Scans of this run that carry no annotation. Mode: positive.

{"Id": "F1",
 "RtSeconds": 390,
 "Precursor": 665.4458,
 "ms2": [[107.0849,11],[132.1020,11],[140.0687,16],[169.0147,9],[184.8889,9],[210.0814,10],[221.0765,10],[230.1135,11],[237.0669,13],[283.1588,11],[315.8374,11],[327.1811,12],[344.2338,11],[350.0981,10],[366.2271,10],[376.9155,9],[387.2451,11],[388.1724,9],[434.7843,9],[546.7526,12],[593.9348,10],[665.4447,999]]}

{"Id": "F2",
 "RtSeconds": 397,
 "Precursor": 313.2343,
 "ms2": [[80.0245,55],[120.0807,35],[129.0938,34],[133.1013,85],[143.0891,41],[144.0210,38],[151.1062,44],[160.1288,70],[189.1213,44],[191.0703,37],[203.0220,37],[206.1499,34],[212.2019,34],[254.1020,34],[268.0979,80],[269.1010,63],[297.1936,34],[313.2346,999]]}

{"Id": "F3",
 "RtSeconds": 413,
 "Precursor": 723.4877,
 "ms2": [[97.0645,9],[133.0663,8],[155.0130,10],[179.1037,12],[184.0688,15],[186.1218,12],[314.0741,13],[317.2073,8],[327.2560,8],[421.2327,14],[434.2005,8],[443.0995,8],[455.8688,8],[457.2010,9],[466.7765,9],[471.2744,8],[488.9563,9],[685.4311,10],[686.7137,9],[707.0234,10],[721.0108,9],[723.4857,999]]}

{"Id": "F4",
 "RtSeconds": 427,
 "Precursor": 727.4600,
 "ms2": [[727.4597,999]]}

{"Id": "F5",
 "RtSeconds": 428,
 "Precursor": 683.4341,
 "ms2": [[327.2507,7],[683.4333,999]]}

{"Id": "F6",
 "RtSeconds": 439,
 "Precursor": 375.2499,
 "ms2": [[123.0784,57],[123.1155,87],[139.1120,63],[157.0836,73],[164.1019,61],[171.0778,52],[175.1478,53],[176.0678,63],[177.1268,48],[209.0500,109],[217.1312,54],[261.0402,51],[291.1532,48],[330.2361,48],[375.2498,999]]}

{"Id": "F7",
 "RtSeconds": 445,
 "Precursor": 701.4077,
 "ms2": [[155.0696,55],[164.9333,38],[184.0721,138],[184.1038,43],[211.1306,70],[268.1199,40],[283.2560,62],[291.1181,39],[315.1026,310],[333.1161,62],[379.1796,39],[383.6904,40],[409.2934,223],[439.2008,41],[504.2420,56],[505.7088,56],[531.2806,83],[555.3569,100],[556.3565,105],[598.3547,41],[699.4577,55],[701.4077,999]]}

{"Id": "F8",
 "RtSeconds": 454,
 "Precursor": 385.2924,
 "ms2": [[109.0633,57],[122.0744,105],[123.0820,60],[136.9236,61],[137.0546,69],[145.1016,62],[151.0767,66],[154.0167,68],[165.0736,53],[184.8927,75],[185.8832,64],[188.9953,65],[206.0276,69],[213.0786,64],[229.1562,66],[279.1798,66],[324.3243,138],[343.1390,53],[383.2274,60],[383.4066,53],[385.2910,999]]}

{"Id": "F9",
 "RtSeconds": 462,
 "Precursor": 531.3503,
 "ms2": [[70.0663,39],[104.9921,31],[123.0352,34],[133.1045,31],[157.1272,35],[197.0752,40],[209.1171,31],[227.1329,31],[242.0491,38],[255.1293,43],[279.0064,33],[281.1037,33],[282.1816,35],[322.2795,40],[332.1013,38],[343.2034,31],[345.8890,33],[363.1668,101],[372.2377,37],[376.7036,34],[377.2206,35],[531.3514,999]]}

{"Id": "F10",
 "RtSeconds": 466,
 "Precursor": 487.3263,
 "ms2": [[86.0605,20],[137.0954,20],[140.9843,22],[142.9388,24],[155.0674,18],[166.0519,22],[184.0763,35],[247.1136,18],[257.1227,18],[264.0350,18],[267.1263,22],[273.1213,23],[279.0882,20],[295.1321,23],[303.1700,20],[312.1084,18],[353.0292,24],[428.0845,20],[441.3205,20],[444.3336,20],[487.3259,999]]}

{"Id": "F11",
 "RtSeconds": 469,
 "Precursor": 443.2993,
 "ms2": [[89.0600,31],[102.0575,31],[115.0745,24],[140.0680,26],[143.0858,26],[151.0732,30],[154.0562,24],[157.0860,31],[184.9809,27],[192.1296,35],[194.1251,24],[195.1198,32],[209.0765,26],[224.0191,24],[227.0644,25],[293.1800,23],[301.2132,27],[311.2997,23],[315.1106,23],[425.1451,23],[441.3018,26],[443.2973,999]]}

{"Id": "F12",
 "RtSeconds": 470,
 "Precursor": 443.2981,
 "ms2": [[93.0706,23],[109.1046,21],[112.0381,23],[114.0448,28],[123.0421,33],[149.0233,26],[150.0110,20],[159.1149,20],[165.0917,23],[167.0107,25],[183.0991,22],[192.0643,29],[198.9361,22],[212.8951,21],[239.0927,23],[309.1253,28],[325.1693,25],[371.2728,23],[441.1039,20],[441.2200,22],[443.2994,999]]}

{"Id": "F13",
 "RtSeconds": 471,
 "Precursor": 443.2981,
 "ms2": [[70.0665,35],[108.0695,26],[109.0390,35],[123.0441,27],[130.0973,53],[137.0601,37],[137.0973,26],[139.0746,29],[158.0165,38],[169.0884,29],[184.0734,63],[195.1285,36],[208.2075,43],[219.1024,32],[219.1773,34],[229.1541,36],[239.0597,29],[267.0798,33],[290.0800,34],[336.0785,28],[365.1643,27],[443.2982,999]]}

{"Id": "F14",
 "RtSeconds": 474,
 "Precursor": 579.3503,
 "ms2": [[95.0868,89],[97.0644,45],[130.0490,56],[147.1113,49],[151.1504,46],[189.1255,42],[213.0374,45],[254.1170,46],[271.1968,43],[301.1748,47],[309.1721,43],[319.2091,54],[337.1005,46],[345.0523,51],[355.1407,45],[370.1602,43],[425.2160,44],[523.8990,126],[538.9943,46],[543.9168,84],[577.5098,64],[579.3508,999]]}

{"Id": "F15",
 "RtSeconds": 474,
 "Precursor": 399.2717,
 "ms2": [[77.0420,42],[91.0541,24],[98.9643,32],[123.0804,36],[123.1152,26],[125.0721,26],[128.9634,28],[179.1476,31],[184.0726,45],[184.1188,32],[187.1086,33],[189.1645,24],[192.9573,32],[210.0356,24],[212.0802,28],[247.1361,26],[253.1378,54],[268.1249,24],[295.1263,26],[399.2707,999]]}

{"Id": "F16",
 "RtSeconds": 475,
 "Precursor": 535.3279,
 "ms2": [[115.0371,61],[157.1016,53],[164.0939,50],[198.0800,50],[211.0909,56],[235.1336,58],[239.1269,48],[251.0472,61],[259.1384,52],[264.2751,50],[282.2793,61],[295.1484,67],[307.1074,182],[327.1764,48],[363.1726,340],[363.2171,61],[364.1732,56],[421.8208,61],[475.9129,69],[497.2804,229],[498.2829,150],[535.3218,999]]}

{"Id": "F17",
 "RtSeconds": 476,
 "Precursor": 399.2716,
 "ms2": [[107.0524,49],[109.0669,49],[121.0614,47],[133.1010,53],[135.1206,52],[153.0572,45],[175.0169,48],[185.1568,48],[200.0789,42],[209.0788,47],[257.2461,48],[264.2599,41],[311.2927,67],[327.2509,46],[341.3601,40],[399.2718,999]]}

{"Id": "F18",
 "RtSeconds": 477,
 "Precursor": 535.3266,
 "ms2": [[72.0809,63],[145.0507,61],[153.0523,110],[182.0806,63],[184.0731,70],[196.1129,68],[200.0728,67],[213.0701,67],[251.0461,77],[261.1444,67],[307.1106,81],[325.2628,60],[361.1623,68],[363.1759,220],[381.1881,66],[421.2560,70],[423.3033,63],[441.2226,103],[492.8210,70],[496.9891,70],[497.2867,128],[535.3251,999]]}

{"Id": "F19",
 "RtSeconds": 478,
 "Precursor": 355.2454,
 "ms2": [[123.0839,50],[141.0590,55],[158.0125,52],[159.0374,47],[194.1577,52],[202.2091,61],[254.1169,49],[256.1416,99],[273.1837,54],[296.2937,49],[306.2008,46],[325.1210,47],[338.3706,50],[355.2448,999]]}

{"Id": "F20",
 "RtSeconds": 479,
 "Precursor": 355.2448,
 "ms2": [[109.1029,58],[123.0840,68],[139.0932,58],[145.1078,100],[147.0770,70],[151.0364,68],[161.0908,58],[182.1205,70],[183.0991,69],[195.1085,68],[223.0892,58],[228.0921,60],[233.1008,60],[236.9747,55],[270.2746,58],[295.2861,48],[296.1522,56],[355.2448,999]]}

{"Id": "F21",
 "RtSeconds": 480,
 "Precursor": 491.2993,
 "ms2": [[111.0503,82],[120.0723,72],[137.0602,60],[181.1299,50],[186.1150,50],[206.9443,47],[211.1621,50],[215.0855,46],[243.2072,48],[246.0488,47],[282.2130,69],[290.1815,47],[325.1234,57],[357.2084,46],[363.1733,120],[387.1087,45],[408.1845,43],[412.1188,43],[430.1058,45],[435.2016,45],[491.2983,999]]}

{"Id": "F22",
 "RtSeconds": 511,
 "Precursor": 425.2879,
 "ms2": [[108.0892,59],[138.0661,60],[140.0136,63],[149.0229,275],[150.0287,69],[184.0738,80],[197.0840,54],[267.1958,53],[301.1422,160],[310.2001,56],[423.1826,56],[425.2867,999]]}

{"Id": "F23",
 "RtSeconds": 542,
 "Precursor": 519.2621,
 "ms2": [[79.0561,67],[96.0910,72],[122.0817,42],[137.0974,48],[171.1026,46],[179.1082,41],[181.0876,44],[193.1172,53],[219.1354,42],[229.9821,41],[241.1520,40],[251.1245,40],[255.1236,50],[259.1692,49],[364.1755,92],[383.2215,51],[474.3107,43],[519.2635,999]]}

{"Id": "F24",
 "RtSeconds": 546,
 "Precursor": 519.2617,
 "ms2": [[89.0580,49],[109.0636,40],[121.0627,34],[130.0848,37],[133.0861,40],[134.0741,48],[137.0584,70],[141.9559,47],[152.0729,69],[152.1042,60],[159.1185,53],[235.0901,66],[235.1264,40],[237.0715,36],[249.1051,51],[364.1793,51],[364.2830,41],[399.1786,48],[420.2421,58],[459.2433,54],[517.2582,46],[519.2628,999]]}

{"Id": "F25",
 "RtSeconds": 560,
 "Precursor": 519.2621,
 "ms2": [[107.0504,19],[121.0628,26],[139.0375,26],[139.0765,23],[140.0733,21],[147.0045,21],[153.0919,23],[191.0308,20],[203.1433,19],[204.1111,26],[235.1330,19],[251.0469,21],[275.1489,19],[305.1355,22],[327.1990,18],[334.9872,18],[351.1393,20],[353.1582,19],[364.1743,32],[503.4557,23],[519.2595,999]]}

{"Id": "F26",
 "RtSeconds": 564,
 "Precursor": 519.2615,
 "ms2": [[88.0772,25],[110.0935,23],[126.0304,22],[139.1507,27],[146.0934,24],[155.0679,22],[211.0909,27],[243.0840,22],[251.0470,36],[264.1622,32],[283.1558,43],[307.1164,22],[308.1073,24],[309.1307,22],[347.2634,24],[364.1870,23],[371.2968,25],[461.2896,22],[462.1460,24],[517.4195,47],[519.2617,999]]}

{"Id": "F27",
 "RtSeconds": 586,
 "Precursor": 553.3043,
 "ms2": [[96.0449,21],[115.0743,18],[124.0462,19],[183.1075,19],[185.0792,17],[185.1153,23],[195.1370,19],[211.0956,21],[221.1158,22],[255.1207,28],[307.1115,123],[318.1809,19],[354.1653,18],[363.1741,117],[369.1128,19],[391.2818,33],[394.6592,19],[419.2346,24],[550.6352,33],[551.3445,23],[551.6311,149],[553.3030,999]]}

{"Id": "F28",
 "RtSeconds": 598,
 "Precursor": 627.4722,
 "ms2": [[102.0551,70],[196.1324,49],[233.1883,127],[308.2575,999],[309.2614,254],[310.2616,34],[377.2788,358],[378.2822,123],[525.8989,45],[526.8979,38],[627.4728,297]]}

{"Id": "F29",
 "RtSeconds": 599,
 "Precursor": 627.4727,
 "ms2": [[102.0557,42],[196.1332,37],[233.1904,150],[234.1924,52],[308.2575,999],[309.2613,147],[377.2800,379],[378.2820,88],[525.8958,48],[526.8972,36],[627.4734,323]]}

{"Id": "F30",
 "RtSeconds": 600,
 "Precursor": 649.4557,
 "ms2": [[95.0494,12],[173.0770,11],[178.0621,16],[181.1277,12],[197.0862,13],[264.2682,21],[326.3434,37],[327.3464,17],[330.2406,33],[330.8889,11],[342.2215,12],[343.1600,11],[386.2543,12],[479.2084,12],[525.8939,24],[526.9010,19],[543.9097,25],[544.9017,13],[561.9283,12],[647.4335,11],[647.9210,12],[649.4551,999]]}

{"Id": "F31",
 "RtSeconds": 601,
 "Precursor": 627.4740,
 "ms2": [[102.0542,59],[196.1333,50],[233.1904,130],[308.2584,999],[309.2618,241],[310.2663,54],[377.2803,456],[378.2819,103],[379.2922,33],[525.9001,67],[526.8948,46],[527.8934,34],[543.9065,52],[627.4744,332]]}

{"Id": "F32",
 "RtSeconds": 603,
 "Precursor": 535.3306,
 "ms2": [[251.0461,188],[281.2927,32],[282.2808,157],[299.3087,37],[307.1091,498],[308.1112,94],[319.1164,34],[363.1711,999],[364.1755,198],[365.1762,32],[419.2350,326],[420.2368,111],[441.2158,115],[475.2990,107],[476.2995,45],[493.2114,33],[497.2784,583],[498.2805,112]]}

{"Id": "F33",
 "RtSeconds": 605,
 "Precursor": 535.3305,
 "ms2": [[251.0472,178],[252.0495,42],[281.2928,38],[282.2773,111],[299.3045,49],[307.1085,561],[308.1112,60],[363.1721,999],[364.1750,313],[365.1776,48],[419.2344,362],[420.2389,112],[441.2213,41],[475.2976,67],[497.2775,582],[498.2867,66]]}

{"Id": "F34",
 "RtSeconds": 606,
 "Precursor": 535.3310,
 "ms2": [[123.0809,32],[251.0471,263],[252.0511,41],[281.2891,62],[282.2769,309],[283.2809,41],[299.3065,56],[307.1093,473],[308.1138,129],[363.1720,999],[364.1786,150],[365.1842,49],[419.2342,268],[420.2355,99],[441.2141,76],[457.3476,44],[475.2977,72],[497.2796,564],[498.2826,104]]}

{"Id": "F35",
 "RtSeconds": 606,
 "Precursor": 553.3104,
 "ms2": [[137.0988,40],[167.1143,42],[190.1094,38],[199.0804,37],[205.0819,36],[216.1532,47],[251.0478,234],[252.0477,40],[281.2937,37],[307.1097,481],[308.1109,42],[363.1717,999],[364.1761,285],[419.2330,244],[420.2360,81],[475.2957,88],[475.3494,44],[493.2807,40],[511.2979,44],[550.6246,39],[551.6313,199],[553.3051,57]]}

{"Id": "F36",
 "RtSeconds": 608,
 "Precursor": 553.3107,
 "ms2": [[87.0447,56],[123.0436,38],[197.0781,155],[207.2112,39],[235.1237,37],[251.0491,284],[307.1099,584],[308.1167,114],[313.2878,42],[335.2124,37],[363.1712,999],[364.1711,211],[366.1783,44],[373.2314,39],[381.1842,38],[419.2320,424],[420.2401,133],[475.2940,158],[477.3013,36],[550.6378,53],[551.6316,359],[553.3069,121]]}

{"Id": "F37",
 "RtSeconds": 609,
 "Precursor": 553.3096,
 "ms2": [[131.0706,35],[209.0784,32],[210.0769,33],[231.0980,36],[251.0454,186],[270.0595,35],[282.2878,45],[296.2628,50],[307.1092,408],[308.1113,78],[319.1616,48],[363.1703,999],[364.1770,349],[365.1847,80],[419.2334,340],[420.2378,146],[475.2934,194],[476.3070,33],[512.3035,40],[550.6281,71],[551.6295,239],[553.3104,186]]}

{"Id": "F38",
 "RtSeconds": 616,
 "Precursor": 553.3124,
 "ms2": [[99.0831,36],[193.0817,60],[251.0475,102],[252.0502,72],[282.2798,97],[283.2841,72],[295.2763,34],[296.2584,91],[299.2998,39],[307.1097,360],[308.1158,109],[313.2844,61],[363.1721,999],[364.1748,259],[413.3195,37],[419.2347,337],[420.2396,136],[475.2990,73],[476.2959,45],[550.6282,35],[551.6328,175],[553.3048,77]]}

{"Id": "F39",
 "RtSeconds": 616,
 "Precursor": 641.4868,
 "ms2": [[102.0550,486],[135.0793,36],[159.1184,35],[169.0815,36],[177.1266,60],[211.0918,35],[233.1898,999],[234.1936,132],[334.2368,201],[335.2394,37],[336.2477,45],[391.2946,236],[392.3011,99],[540.4387,32],[639.4803,35],[641.4878,359]]}

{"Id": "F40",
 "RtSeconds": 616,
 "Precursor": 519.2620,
 "ms2": [[139.0762,26],[151.0762,23],[171.1248,27],[191.1377,24],[251.0473,63],[253.0614,52],[265.2254,24],[277.1501,23],[307.1126,58],[308.1135,160],[337.1635,28],[363.1733,111],[364.1748,165],[365.1791,46],[366.1749,33],[383.3112,28],[419.2432,29],[420.2377,48],[456.3459,33],[476.2977,42],[517.3721,23],[519.2613,999]]}

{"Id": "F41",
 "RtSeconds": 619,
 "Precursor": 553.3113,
 "ms2": [[209.0809,36],[251.0475,134],[282.2832,53],[288.1969,42],[307.1117,297],[308.1117,126],[363.1725,999],[364.1762,379],[365.1808,32],[419.2341,175],[420.2454,98],[475.2969,129],[476.3031,45],[551.6274,44],[553.3038,48]]}

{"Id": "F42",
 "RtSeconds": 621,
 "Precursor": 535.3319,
 "ms2": [[251.0469,111],[282.2796,176],[283.2863,37],[299.3077,94],[307.1087,402],[308.1142,62],[363.1723,999],[364.1763,273],[419.2337,456],[420.2386,97],[441.2199,55],[475.2970,121],[476.3025,42],[497.2782,209],[498.2846,37]]}

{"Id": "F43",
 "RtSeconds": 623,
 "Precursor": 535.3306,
 "ms2": [[176.9506,49],[251.0467,194],[281.2967,72],[282.2785,284],[283.2824,56],[299.3079,73],[307.1084,500],[308.1127,112],[363.1719,999],[364.1764,231],[365.1808,34],[419.2335,272],[420.2386,98],[475.2968,91],[497.2784,248],[498.2834,42]]}

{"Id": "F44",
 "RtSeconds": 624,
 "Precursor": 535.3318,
 "ms2": [[109.1008,47],[237.1113,31],[251.0475,178],[251.0975,34],[252.0500,51],[271.1180,34],[281.2953,155],[282.2804,493],[283.2798,152],[299.3083,224],[307.1086,886],[308.1133,143],[363.1732,999],[364.1760,399],[365.1809,46],[419.2330,402],[420.2434,134],[475.3024,113],[497.2825,293],[498.2859,67]]}

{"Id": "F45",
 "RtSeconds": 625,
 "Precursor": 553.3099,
 "ms2": [[137.0584,68],[237.1085,42],[251.0489,84],[252.0482,72],[263.2043,42],[282.2727,108],[307.1101,513],[308.1180,102],[308.1546,42],[363.1728,999],[364.1779,301],[365.1698,69],[381.1853,64],[385.1855,42],[419.2327,152],[420.2408,83],[471.3708,48],[475.2981,107],[476.3000,66],[495.4096,47],[550.6249,84],[551.6320,210]]}

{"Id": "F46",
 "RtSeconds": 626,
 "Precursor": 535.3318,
 "ms2": [[251.0487,200],[281.2974,141],[282.2789,999],[283.2837,139],[299.3070,194],[300.3085,44],[307.1098,397],[308.1150,135],[363.1717,826],[364.1772,199],[419.2341,287],[420.2374,117],[441.2199,82],[475.2994,100],[476.2983,46],[497.2767,161],[498.2860,37]]}

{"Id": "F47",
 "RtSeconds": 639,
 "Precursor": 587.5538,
 "ms2": [[93.0707,30],[95.0862,32],[114.0910,57],[116.0663,30],[124.0467,37],[204.1368,30],[255.1171,43],[313.9196,52],[323.1825,35],[329.1552,51],[367.2100,36],[377.1916,56],[415.1932,32],[474.3136,42],[510.4255,36],[527.8995,67],[529.4615,35],[529.8889,62],[544.9090,40],[585.4667,39],[585.5416,38],[587.5488,999]]}

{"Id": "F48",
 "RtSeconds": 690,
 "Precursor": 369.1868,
 "ms2": [[112.0562,284],[123.0399,979],[123.0788,298],[123.1171,265],[165.0592,344],[178.0914,265],[187.1129,337],[197.1144,251],[209.0805,999],[223.0983,317],[249.1099,337],[251.1295,265],[281.1356,284],[307.1488,271],[309.1663,271],[313.3297,265],[361.0095,384],[367.1879,284]]}

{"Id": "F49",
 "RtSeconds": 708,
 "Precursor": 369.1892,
 "ms2": [[99.0421,343],[123.0394,999],[153.0839,403],[167.0282,335],[181.0824,335],[195.0577,291],[259.1604,447],[291.1309,283],[297.1250,298],[367.1874,313]]}

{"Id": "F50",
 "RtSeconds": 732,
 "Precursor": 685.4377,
 "ms2": [[123.0425,117],[137.0566,60],[165.0876,60],[175.0332,65],[209.0763,64],[223.0910,86],[249.1100,99],[289.8275,53],[311.1818,61],[321.2602,70],[325.1628,60],[329.1553,106],[357.1519,57],[359.1628,82],[367.1729,63],[379.1730,59],[379.2501,60],[383.1992,124],[423.1985,93],[429.2636,63],[530.3192,56],[685.4341,999]]}

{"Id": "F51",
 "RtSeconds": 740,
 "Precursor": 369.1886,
 "ms2": [[123.0421,918],[123.1150,495],[132.1034,394],[163.0708,383],[177.0864,383],[181.0837,676],[195.0950,535],[197.0789,394],[207.0639,464],[221.1157,999],[289.1707,454],[310.1329,434],[327.1901,424],[367.1940,474]]}

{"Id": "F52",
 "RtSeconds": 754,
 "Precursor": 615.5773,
 "ms2": [[124.0457,11],[133.0837,9],[179.0629,9],[184.8898,10],[197.0781,10],[222.1155,11],[251.0928,11],[254.1409,9],[313.1635,11],[319.9292,13],[350.0069,10],[358.9370,9],[477.8696,9],[489.8861,9],[498.9980,10],[519.2581,11],[530.8885,30],[531.8853,19],[535.2330,23],[549.9039,21],[613.5596,24],[615.5766,999]]}

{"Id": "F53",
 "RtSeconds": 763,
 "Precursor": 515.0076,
 "ms2": [[104.9923,538],[186.9946,999],[187.9982,44],[268.9974,479],[270.0003,37]]}

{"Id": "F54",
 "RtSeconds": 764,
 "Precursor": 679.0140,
 "ms2": [[104.9922,113],[186.9945,406],[187.9987,32],[268.9977,999],[270.0016,49],[351.0015,54],[433.0052,117]]}

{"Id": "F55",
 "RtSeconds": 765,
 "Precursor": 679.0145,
 "ms2": [[104.9928,78],[186.9949,419],[268.9980,999],[270.0019,64],[351.0025,34],[433.0056,137]]}

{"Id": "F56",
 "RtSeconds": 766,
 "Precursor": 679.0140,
 "ms2": [[104.9923,102],[186.9950,437],[268.9982,999],[270.0031,58],[351.0014,47],[433.0046,114]]}

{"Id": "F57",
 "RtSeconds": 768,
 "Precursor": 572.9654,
 "ms2": [[82.9441,62],[104.9921,747],[120.9661,37],[134.0190,71],[140.0685,59],[162.0499,126],[162.9503,104],[164.0297,264],[176.0652,60],[186.9939,999],[187.9977,39],[202.9648,39],[228.9860,105],[244.9530,615],[246.9252,94],[246.9517,248],[247.9564,44],[249.0087,45],[266.8918,52],[268.9968,894],[270.0005,138],[326.0558,118]]}

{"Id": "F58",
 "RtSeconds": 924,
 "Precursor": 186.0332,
 "ms2": [[60.9919,118],[62.9879,103],[84.9382,63],[96.9448,78],[100.9979,73],[101.0194,133],[102.0239,61],[102.9977,535],[103.9749,54],[104.9925,176],[112.0029,69],[120.0191,64],[121.0086,314],[123.0055,56],[127.9463,57],[131.0601,59],[132.9981,97],[139.0187,59],[145.0064,999],[163.0177,181],[178.9878,56],[182.0567,57]]}

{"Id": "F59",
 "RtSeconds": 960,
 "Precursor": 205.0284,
 "ms2": [[92.9566,71],[101.0188,153],[102.9701,80],[102.9979,184],[114.9848,85],[121.9721,48],[132.9976,37],[145.0067,999],[160.9646,77],[163.0248,81],[163.0486,89],[187.0268,38]]}

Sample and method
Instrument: impact
Medium: LB
Run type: medium control
Time: 72 h
Setting: static 24-well plate, 37 C
Dataset: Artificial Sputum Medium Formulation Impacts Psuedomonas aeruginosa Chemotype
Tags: artificial sputum medium, ASM, Biofilm
